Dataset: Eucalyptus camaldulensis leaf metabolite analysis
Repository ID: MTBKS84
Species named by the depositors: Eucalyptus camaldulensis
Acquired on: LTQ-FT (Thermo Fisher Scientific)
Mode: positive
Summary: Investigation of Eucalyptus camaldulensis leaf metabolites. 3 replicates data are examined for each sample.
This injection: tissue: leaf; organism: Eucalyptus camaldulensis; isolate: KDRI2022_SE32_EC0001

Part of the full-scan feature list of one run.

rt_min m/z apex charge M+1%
34.68 1141.501 2.7e4 - -
34.68 447.093 2.6e4 - -
34.73 525.364 1.9e4 - -
34.76 531.281 2.6e4 - -
34.76 810.402 2.1e4 - -
34.76 553.262 1.9e4 - -
34.76 436.218 1.8e4 - -
34.76 547.276 1.6e4 - -
34.78 480.245 3.3e4 - -
34.78 485.200 2.4e4 - -
34.78 441.174 1.9e4 - -
34.78 1014.471 1.9e4 - -
34.81 627.242 3.2e4 - -
34.81 441.210 2.5e4 - -
34.81 502.229 1.8e4 - -
34.81 419.192 1.7e4 - -
34.83 555.278 3.7e4 - -
34.83 602.282 3.1e4 - -
34.83 607.237 2.4e4 - -
34.83 525.234 2.1e4 - -
34.83 386.135 1.8e4 - -
34.83 539.283 1.7e4 - -
34.83 359.745 1.7e4 - -
34.83 810.903 1.6e4 - -
34.83 269.809 1.5e4 - -
34.83 269.793 1.5e4 - -
34.85 309.998 3.7e4 - -
34.85 464.250 2.6e4 - -
34.85 509.203 2.6e4 - -
34.88 678.370 5.3e4 1 28
34.88 683.326 3.0e4 - -
34.88 661.344 2.6e4 - -
34.88 463.088 2.5e4 - -
34.88 619.237 2.3e4 - -
34.88 942.195 1.7e4 - -
34.88 491.192 1.7e4 - -
34.90 472.276 4.5e4 - -
34.90 389.181 4.4e4 - -
34.90 477.231 4.0e4 - -
34.90 378.025 3.3e4 - -
34.90 379.039 3.1e4 - -
34.90 411.163 1.6e4 - -
34.90 610.276 1.6e4 - -
34.90 389.170 1.2e4 - -
34.93 376.035 2.8e4 1 23
34.93 1119.730 2.0e4 - -
34.96 616.297 5.3e4 1 39
34.96 439.231 4.1e4 - -
34.96 570.253 3.7e4 - -
34.96 505.205 3.5e4 - -
34.96 667.299 3.1e4 - -
34.99 561.232 7.2e4 - -
34.99 419.090 4.3e4 1 37
34.99 811.305 4.2e4 - -
34.99 833.288 3.5e4 - -
34.99 515.286 2.3e4 - -
34.99 329.160 2.0e4 - -
34.99 474.235 1.5e4 - -
34.99 537.268 1.4e4 - -
35.02 441.080 7.0e4 - -
35.02 419.104 6.2e4 - -
35.02 532.313 3.1e4 - -
35.04 498.234 5.1e4 - -
35.04 239.127 3.6e4 - -
35.04 493.169 3.5e4 - -
35.04 488.213 2.1e4 - -
35.07 550.251 6.7e4 - -
35.07 514.265 5.5e4 1 33
35.07 998.442 2.9e4 - -
35.07 490.212 2.8e4 - -
35.07 519.221 2.7e4 - -
35.07 293.139 2.7e4 - -
35.07 236.184 2.5e4 - -
35.07 239.124 2.0e4 - -
35.07 473.187 1.1e4 - -
35.10 1030.468 4.8e4 1 49
35.10 518.224 4.3e4 - -
35.10 461.200 3.6e4 - -
35.10 613.214 2.9e4 1 39
35.10 479.228 2.2e4 - -
35.10 555.244 1.2e4 - -
35.13 485.220 6.8e4 1 26
35.13 558.291 5.9e4 - -
35.13 463.255 5.5e4 - -
35.13 456.245 4.9e4 - -
35.13 556.240 2.2e4 - -
35.13 531.242 2.0e4 - -
35.16 455.249 6.1e4 1 19
35.16 472.276 5.3e4 - -
35.16 481.169 2.1e4 - -
35.16 371.171 1.7e4 - -
35.16 810.402 1.4e4 - -
35.20 477.231 5.2e4 - -
35.20 476.213 2.2e4 - -
35.23 513.231 6.5e4 - -
35.23 843.456 1.9e4 - -
35.26 419.192 5.6e4 - -
35.26 811.304 4.9e4 1 40
35.26 473.239 3.6e4 - -
35.26 491.249 3.5e4 - -
35.26 627.230 3.5e4 - -
35.26 545.330 3.4e4 1 25
35.26 502.211 3.1e4 - -
35.26 436.205 2.9e4 - -
35.26 531.208 2.3e4 - -
35.26 523.349 2.3e4 - -
35.26 627.243 1.7e4 - -
35.26 508.258 1.6e4 - -
35.28 441.160 3.7e4 - -
35.28 539.542 1.4e4 - -
35.28 534.328 1.2e4 - -
35.30 466.265 7.7e4 - -
35.30 823.342 2.9e4 - -
35.30 471.205 2.4e4 - -
35.30 394.132 1.8e4 - -
35.34 667.299 4.2e4 - -
35.34 996.425 2.0e4 1 68
35.34 571.310 1.5e4 - -
35.37 507.184 7.3e4 1 30
35.37 502.229 7.2e4 - -
35.37 485.202 5.1e4 - -
35.37 635.170 4.5e4 1 25
35.37 483.078 4.2e4 - -
35.37 652.195 4.1e4 - -
35.37 1292.377 3.9e4 - -
35.37 398.616 3.9e4 2 45
35.37 378.025 3.5e4 - -
35.37 1243.475 2.3e4 - -
35.37 543.315 2.0e4 - -
35.37 657.151 2.0e4 - -
35.37 483.184 1.7e4 - -
35.37 538.359 1.2e4 - -
35.41 617.188 5.5e4 - -
35.41 653.209 2.7e4 - -
35.41 464.250 2.1e4 - -
35.46 1100.458 4.2e4 1 58
35.46 503.214 1.4e4 - -
35.50 577.263 6.0e4 - -
35.50 484.255 4.8e4 - -
35.50 503.192 3.9e4 - -
35.50 376.034 2.8e4 - -
35.50 380.022 2.1e4 - -
35.50 466.250 1.8e4 - -
35.50 466.273 1.7e4 - -
35.50 449.239 1.6e4 - -
35.50 309.991 1.4e4 - -
35.54 521.203 6.5e4 - -
35.54 235.177 6.0e4 - -
35.54 532.313 5.8e4 - -
35.54 537.268 5.2e4 - -
35.54 515.286 4.8e4 - -
35.54 517.302 4.8e4 - -
35.54 376.028 4.7e4 1 20
35.54 311.995 3.0e4 - -
35.54 1101.700 2.6e4 1 57
35.54 490.229 2.0e4 - -
35.54 612.210 1.8e4 - -
35.54 249.206 1.3e4 - -
35.54 543.279 1.2e4 - -
35.54 559.310 1.1e4 - -
35.57 308.001 6.7e4 - -
35.57 539.283 6.0e4 1 29
35.57 589.287 2.2e4 - -
35.57 610.213 2.1e4 - -
35.57 521.145 2.1e4 - -
35.57 539.193 1.3e4 - -
35.60 503.247 7.5e4 - -
35.60 485.093 6.2e4 - -
35.60 309.998 5.4e4 - -
35.60 489.176 2.4e4 - -
35.60 637.185 2.2e4 - -
35.60 385.150 2.2e4 - -
35.60 307.994 1.7e4 - -
35.60 654.211 1.6e4 - -
35.60 516.219 1.5e4 - -
35.60 271.188 1.4e4 - -
35.60 308.004 1.2e4 - -
35.64 405.166 1.8e4 - -
35.64 539.263 1.1e4 - -
35.67 534.328 3.6e4 - -
35.67 378.031 1.9e4 - -
35.67 309.004 1.1e4 - -
35.70 236.184 2.8e4 - -
35.70 701.303 2.8e4 - -
35.70 526.229 2.4e4 - -
35.70 581.185 2.4e4 - -
35.70 571.203 2.2e4 - -
35.70 397.139 2.0e4 - -
35.70 810.371 1.7e4 - -
35.73 665.283 2.1e4 - -
35.73 464.250 1.9e4 - -
35.76 701.173 7.1e4 - -
35.76 524.214 1.3e4 - -
35.76 441.246 1.1e4 - -
35.79 236.184 2.9e4 - -
35.79 795.303 1.8e4 - -
35.83 517.302 3.0e4 - -
35.85 417.210 3.3e4 - -
35.85 967.385 3.2e4 - -
35.85 521.202 2.3e4 - -
35.85 515.295 1.9e4 - -
35.85 525.364 1.9e4 - -
35.85 843.457 1.6e4 - -
35.87 447.227 5.1e4 - -
35.87 447.206 5.1e4 - -
35.87 425.238 4.9e4 - -
35.87 442.251 3.4e4 - -
35.87 866.447 3.2e4 - -
35.87 871.402 2.4e4 - -
35.87 1124.597 1.3e4 - -
35.90 521.236 6.3e4 - -
35.90 516.281 5.8e4 1 39
35.90 996.541 5.7e4 - -
35.90 555.300 1.8e4 - -
35.93 703.391 6.9e4 1 39
35.93 1131.539 6.8e4 - -
35.93 519.208 6.2e4 - -
35.93 805.331 4.2e4 - -
35.93 1123.727 1.1e4 1 68
35.93 1123.647 1.1e4 - -
35.96 311.149 6.6e4 - -
35.96 625.214 5.0e4 - -
35.96 993.363 4.9e4 - -
35.96 558.176 4.4e4 - -
35.96 497.276 2.9e4 - -
35.96 407.193 1.8e4 - -
35.96 611.288 1.4e4 - -
35.96 271.188 1.3e4 - -
35.96 266.233 1.1e4 - -
35.99 577.224 5.7e4 - -
35.99 647.196 4.9e4 - -
35.99 617.222 4.6e4 - -
35.99 595.239 3.9e4 - -
35.99 599.141 3.3e4 - -
35.99 642.240 2.5e4 - -
35.99 1069.560 2.3e4 - -
35.99 609.347 1.5e4 - -
36.01 610.308 1.9e4 - -
36.01 537.233 1.6e4 - -
36.04 572.271 7.0e4 - -
36.04 649.288 3.2e4 - -
36.04 571.276 2.9e4 - -
36.04 811.421 2.3e4 - -
36.04 571.310 2.1e4 - -
36.08 624.324 5.1e4 1 41
36.08 545.331 2.4e4 - -
36.12 483.187 7.7e4 - -
36.12 497.194 4.3e4 - -
36.16 495.223 5.4e4 - -
36.16 512.250 5.4e4 - -
36.16 376.034 2.0e4 - -
36.19 425.239 3.0e4 - -
36.19 442.251 2.7e4 - -
36.19 547.216 2.4e4 - -
36.19 312.153 2.2e4 - -
36.19 563.270 1.9e4 - -
36.19 329.164 1.7e4 - -
36.19 329.155 1.5e4 - -
36.21 487.245 3.1e4 - -
36.23 833.420 3.3e4 - -
36.23 1113.543 2.9e4 - -
36.23 1025.388 2.9e4 - -
36.23 1047.446 2.0e4 - -
36.25 487.238 7.0e4 1 22
36.25 1009.454 5.2e4 1 45
36.25 311.142 3.0e4 - -
36.25 564.302 2.8e4 - -
36.25 575.284 2.8e4 - -
36.25 329.152 2.7e4 - -
36.25 539.589 1.9e4 - -
36.25 946.465 1.6e4 - -
36.25 1174.410 1.5e4 - -
36.28 359.750 1.9e4 - -
36.28 1157.468 1.7e4 - -
36.28 516.281 1.4e4 - -
36.30 653.209 7.7e4 - -
36.30 631.203 6.9e4 - -
36.30 579.279 5.7e4 - -
36.30 1174.497 4.3e4 1 54
36.30 1179.451 3.2e4 - -
36.30 1094.470 3.1e4 1 69
36.30 508.276 2.5e4 - -
36.30 621.252 1.6e4 - -
36.32 574.323 6.5e4 - -
36.32 557.296 5.7e4 - -
36.32 485.236 4.7e4 - -
36.32 223.096 2.1e4 - -
36.32 670.235 2.0e4 - -
36.32 595.237 1.6e4 - -
36.35 889.409 4.1e4 - -
36.35 573.255 3.3e4 - -
36.35 810.875 1.5e4 - -
36.35 610.212 1.1e4 - -
36.37 385.150 6.9e4 - -
36.37 515.286 5.2e4 - -
36.37 430.171 3.5e4 - -
36.37 537.268 2.4e4 - -
36.37 223.093 1.9e4 - -
36.40 607.297 7.2e4 1 27
36.40 629.280 6.7e4 - -
36.40 577.227 5.2e4 - -
36.40 561.161 4.9e4 - -
36.40 636.288 4.8e4 - -
36.40 624.324 3.6e4 - -
36.40 311.995 1.7e4 - -
36.40 555.245 1.6e4 - -
36.44 1079.472 7.6e4 - -
36.44 387.129 5.1e4 - -
36.44 497.203 3.7e4 - -
36.44 236.184 2.2e4 - -
36.46 788.377 5.3e4 2 65
36.46 535.240 5.2e4 - -
36.46 347.175 5.0e4 - -
36.46 309.998 3.5e4 - -
36.46 589.287 2.4e4 - -
36.46 535.215 1.8e4 - -
36.46 249.206 1.4e4 - -
36.50 347.162 7.7e4 1 19
36.50 329.152 5.9e4 - -
36.50 513.251 5.8e4 1 22
36.50 823.366 3.7e4 - -
36.50 769.427 2.7e4 - -
36.50 523.752 2.5e4 - -
36.50 311.142 2.3e4 - -
36.50 535.270 2.2e4 - -
36.50 551.227 1.6e4 - -
36.50 521.274 1.6e4 - -
36.54 530.289 4.6e4 - -
36.54 1121.549 3.8e4 1 98
36.54 329.156 3.0e4 - -
36.54 513.260 1.9e4 - -
36.54 1048.589 1.1e4 - -
36.58 1044.511 7.7e4 1 71
36.58 807.302 5.0e4 1 35
36.58 537.195 3.9e4 - -
36.58 1049.463 2.9e4 - -
36.58 533.245 2.2e4 - -
36.60 531.257 6.1e4 1 46
36.60 785.359 4.7e4 - -
36.60 547.216 3.7e4 1 51
36.60 542.261 2.0e4 - -
36.60 539.283 1.1e4 - -
36.63 542.281 7.0e4 1 25
36.63 235.177 5.8e4 - -
36.63 526.302 3.3e4 - -
36.63 567.281 3.0e4 - -
36.63 236.184 2.8e4 - -
36.63 785.316 1.4e4 - -
36.66 309.998 4.4e4 - -
36.66 763.378 3.2e4 - -
36.66 546.328 2.8e4 - -
36.66 311.995 1.9e4 - -
36.66 609.271 1.3e4 - -
36.69 567.206 7.5e4 - -
36.69 397.150 2.4e4 - -
36.69 385.176 1.9e4 - -
36.69 537.268 1.7e4 - -
36.69 594.277 1.3e4 - -
36.69 567.183 1.2e4 - -
36.72 485.200 3.3e4 - -
36.72 480.245 3.3e4 - -
36.75 553.302 5.1e4 - -
36.75 570.328 2.6e4 - -
36.78 555.281 7.5e4 - -
36.78 870.435 6.1e4 - -
36.78 875.391 5.9e4 - -
36.78 547.255 3.9e4 - -
36.78 707.293 3.8e4 - -
36.78 572.285 3.1e4 - -
36.78 652.225 2.4e4 - -
36.78 635.198 1.7e4 - -
36.78 622.308 1.2e4 - -
36.78 469.354 1.2e4 - -
36.81 977.404 6.5e4 1 67
36.81 744.346 3.0e4 - -
36.81 907.417 1.9e4 - -
36.81 744.308 1.2e4 - -
36.84 655.167 3.4e4 1 68
36.84 521.273 2.6e4 - -
36.84 381.036 1.6e4 - -
36.84 810.903 1.6e4 - -
36.84 543.315 1.2e4 - -
36.87 499.291 6.1e4 - -
36.87 637.190 5.6e4 - -
36.87 632.235 5.4e4 - -
36.87 461.236 5.3e4 - -
36.87 537.195 4.8e4 - -
36.87 729.262 4.1e4 - -
36.87 515.213 2.4e4 - -
36.87 271.188 1.8e4 - -
36.87 533.224 1.3e4 - -
36.87 456.266 1.1e4 - -
36.87 610.308 1.1e4 - -
36.90 456.281 5.2e4 - -
36.90 673.183 3.4e4 1 51
36.90 239.128 3.0e4 - -
36.90 615.198 2.6e4 - -
36.90 793.331 2.2e4 - -
36.90 592.298 1.6e4 - -
36.90 575.271 1.5e4 - -
